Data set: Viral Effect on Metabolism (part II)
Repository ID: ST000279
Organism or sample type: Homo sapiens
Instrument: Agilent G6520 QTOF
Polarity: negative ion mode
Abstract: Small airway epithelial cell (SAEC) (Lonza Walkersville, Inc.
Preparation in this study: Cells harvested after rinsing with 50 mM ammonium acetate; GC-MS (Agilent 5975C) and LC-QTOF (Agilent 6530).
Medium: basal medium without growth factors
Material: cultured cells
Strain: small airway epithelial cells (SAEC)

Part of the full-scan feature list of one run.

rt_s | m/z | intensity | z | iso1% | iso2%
1026 | 581.368 | 4.5e3 | - | - | -
1028 | 362.050 | 1.0e4 | 1 | 14 | -
1038 | 247.056 | 3.8e3 | - | - | -
1050 | 304.078 | 5.0e3 | - | - | -
1066 | 275.017 | 4.8e3 | - | - | -
1068 | 422.086 | 4.2e3 | 1 | 29 | 16
1069 | 197.040 | 7.4e4 | 1 | 1 | 2
1069 | 116.025 | 9.5e3 | - | - | -
1070 | 191.019 | 4.5e4 | 1 | 7 | -
1080 | 579.025 | 3.5e4 | 1 | 19 | 5
1081 | 601.007 | 6.7e3 | 1 | 22 | 7
1103 | 402.010 | 6.9e3 | 1 | 18 | -
1118 | 402.994 | 1.3e4 | 1 | 12 | -
1125 | 426.021 | 1.3e5 | 1 | 13 | 3
1125 | 448.002 | 1.9e4 | 1 | 14 | 5
1125 | 463.976 | 9.7e3 | 1 | 15 | 10
1126 | 441.039 | 1.3e4 | - | - | -
1143 | 434.297 | 4.7e3 | - | - | -
1149 | 433.295 | 1.4e4 | - | - | -
1156 | 320.062 | 5.8e4 | 1 | 12 | 3
1156 | 302.051 | 3.3e4 | 1 | 14 | 4
1156 | 240.051 | 8.2e3 | - | - | -
1156 | 358.017 | 7.0e3 | 1 | 14 | 14
1157 | 342.043 | 1.3e4 | 1 | 16 | -
1162 | 338.988 | 2.5e4 | 1 | 8 | -
1163 | 360.970 | 5.3e3 | - | - | -
1165 | 982.995 | 1.6e4 | 1 | 18 | -
1165 | 1040.038 | 4.5e3 | 1 | 25 | -
1165 | 955.973 | 4.1e3 | - | - | -
1167 | 407.279 | 1.1e4 | - | - | -
1171 | 275.220 | 8.7e3 | 1 | 19 | -
1173 | 442.016 | 1.8e4 | 1 | 13 | 3
1176 | 172.958 | 2.9e4 | - | - | -
1183 | 136.937 | 5.6e3 | - | - | -
1184 | 232.924 | 7.3e3 | - | - | -
1188 | 481.975 | 1.5e4 | - | - | -
1188 | 503.953 | 4.4e3 | - | - | -
1194 | 482.961 | 2.4e4 | 1 | 14 | 5
1194 | 504.937 | 7.9e3 | - | - | -
1205 | 527.962 | 4.6e4 | 1 | 23 | 11
1205 | 426.021 | 1.3e4 | - | - | -
1205 | 549.944 | 7.7e3 | - | - | -
1206 | 505.987 | 1.3e5 | 1 | 13 | 4
1207 | 982.018 | 1.4e4 | - | - | -
1207 | 565.925 | 5.6e3 | - | - | -
1207 | 516.973 | 4.6e3 | 2 | 37 | -
1207 | 134.047 | 3.9e3 | - | - | -
1208 | 543.942 | 1.2e4 | 1 | 15 | -
1208 | 587.973 | 5.4e3 | - | - | -
1208 | 705.991 | 4.2e3 | - | - | -
1208 | 263.475 | 3.9e3 | - | - | -
1217 | 258.921 | 4.0e3 | - | - | -
1221 | 119.025 | 3.8e3 | - | - | -
1222 | 434.318 | 4.6e3 | - | - | -
1223 | 166.033 | 9.1e3 | - | - | -
1223 | 77.046 | 6.4e3 | 1 | 9 | -
1224 | 121.037 | 9.0e4 | - | - | -
1224 | 176.056 | 4.6e3 | - | - | -
1226 | 1034.990 | 3.7e3 | - | - | -
1232 | 165.019 | 9.1e4 | - | - | -
1242 | 166.023 | 8.5e3 | - | - | -
1247 | 122.033 | 7.9e3 | - | - | -
1250 | 982.993 | 5.4e4 | - | - | -
1250 | 966.997 | 2.9e4 | 1 | 20 | 4
1250 | 1033.988 | 1.9e4 | 1 | 21 | -
1250 | 955.971 | 1.1e4 | 1 | 22 | 33
1250 | 1040.038 | 9.0e3 | 1 | 30 | -
1250 | 1176.233 | 7.1e3 | 1 | 37 | -
1250 | 996.012 | 6.2e3 | 1 | 19 | -
1265 | 543.957 | 9.0e3 | 1 | 23 | 15
1266 | 521.982 | 2.7e4 | 1 | 14 | 4
1282 | 982.994 | 3.4e4 | 1 | 20 | -
1282 | 1033.987 | 1.3e4 | 1 | 23 | -
1282 | 1040.040 | 6.9e3 | 1 | 30 | -
1282 | 955.972 | 6.9e3 | - | - | -
1282 | 1176.237 | 5.1e3 | 1 | 31 | -
1282 | 996.009 | 4.2e3 | 1 | 25 | -
1297 | 982.994 | 1.9e4 | - | - | -
1313 | 982.993 | 4.1e4 | 1 | 20 | 4
1313 | 966.998 | 2.4e4 | 1 | 21 | 3
1313 | 1033.988 | 1.8e4 | 1 | 20 | -
1313 | 1040.038 | 1.1e4 | 1 | 26 | -
1313 | 955.972 | 8.7e3 | - | - | -
1313 | 1176.236 | 7.1e3 | 1 | 41 | -
1313 | 996.009 | 5.8e3 | - | - | -
1313 | 256.236 | 5.3e3 | - | - | -
1326 | 1176.232 | 5.5e3 | 1 | 32 | -
1326 | 983.995 | 4.1e3 | - | - | -
1346 | 141.017 | 6.1e3 | 1 | 9 | -
1449 | 116.962 | 4.7e3 | - | - | -
1468 | 258.921 | 9.3e3 | - | - | -
1478 | 396.864 | 7.5e3 | - | - | -
1501 | 336.898 | 1.4e4 | - | - | -
1507 | 474.841 | 4.3e3 | - | - | -
1546 | 337.897 | 3.8e3 | - | - | -
1547 | 210.919 | 3.8e3 | - | - | -
1549 | 194.939 | 5.7e3 | - | - | -
1574 | 292.891 | 9.4e3 | - | - | -
1577 | 310.901 | 4.4e3 | - | - | -
1580 | 233.924 | 3.7e3 | - | - | -
1582 | 208.934 | 4.0e3 | - | - | -
1583 | 335.901 | 4.1e3 | - | - | -
1587 | 286.911 | 4.5e3 | - | - | -
1590 | 232.924 | 2.2e4 | - | - | -
1594 | 136.937 | 1.5e4 | - | - | -
1595 | 172.958 | 7.5e4 | - | - | -
1597 | 154.947 | 5.2e4 | - | - | -
1597 | 173.958 | 8.4e3 | - | - | -
1598 | 156.947 | 4.8e3 | - | - | -
1601 | 155.947 | 6.2e3 | - | - | -
1603 | 955.973 | 3.8e3 | - | - | -
1604 | 174.956 | 7.0e3 | 1 | 8 | -
1605 | 416.269 | 5.3e3 | 1 | 28 | -
1606 | 607.383 | 4.2e3 | - | - | -
1607 | 315.253 | 3.9e3 | - | - | -
1608 | 433.295 | 2.9e4 | 1 | 29 | -
1608 | 275.220 | 1.6e4 | - | - | -
1608 | 476.335 | 4.6e3 | - | - | -
1609 | 459.310 | 3.8e3 | - | - | -
1610 | 280.983 | 6.9e3 | - | - | -
1610 | 253.021 | 6.7e3 | 1 | 18 | -
1610 | 235.182 | 6.3e3 | - | - | -
1612 | 407.280 | 1.9e4 | 1 | 26 | 9
1612 | 581.368 | 8.9e3 | - | - | -
1612 | 330.984 | 6.7e3 | - | - | -
1612 | 449.290 | 4.9e3 | - | - | -
1612 | 394.975 | 4.6e3 | - | - | -
1612 | 609.350 | 3.7e3 | 1 | 42 | 27
1613 | 285.047 | 7.0e3 | - | - | -
1613 | 390.253 | 6.5e3 | - | - | -
1613 | 435.285 | 4.6e3 | - | - | -
1613 | 447.274 | 4.4e3 | - | - | -
1614 | 380.976 | 4.6e3 | - | - | -
1618 | 256.237 | 4.9e3 | - | - | -
1619 | 281.249 | 6.9e3 | 1 | 25 | -
1619 | 227.202 | 5.3e3 | 1 | 14 | -
1620 | 265.148 | 1.7e4 | 1 | 16 | 6
1624 | 248.973 | 5.8e4 | - | - | -
1688 | 249.021 | 4.4e3 | - | - | -
1710 | 249.026 | 5.2e3 | 1 | 14 | -
1742 | 249.028 | 5.1e3 | - | - | -
1822 | 249.027 | 5.9e3 | - | - | -
1866 | 982.992 | 1.2e5 | 1 | 19 | 1
1866 | 966.997 | 8.1e4 | 1 | 21 | 3
1866 | 805.985 | 6.7e4 | 1 | 16 | 3
1866 | 1033.988 | 4.0e4 | 1 | 22 | -
1866 | 1040.038 | 3.0e4 | 1 | 27 | 6
1866 | 1176.236 | 2.7e4 | 1 | 37 | -
1866 | 955.972 | 2.2e4 | 1 | 18 | 35
1866 | 996.012 | 2.0e4 | 1 | 23 | -
1866 | 253.216 | 6.8e3 | - | - | -
1866 | 281.248 | 6.2e3 | 1 | 22 | -
1866 | 939.999 | 5.6e3 | 1 | 26 | -
1866 | 241.217 | 4.9e3 | - | - | -
1927 | 249.026 | 5.8e3 | - | - | -
1983 | 249.026 | 6.4e3 | - | - | -
2035 | 249.027 | 5.8e3 | - | - | -
2065 | 249.025 | 5.5e3 | - | - | -
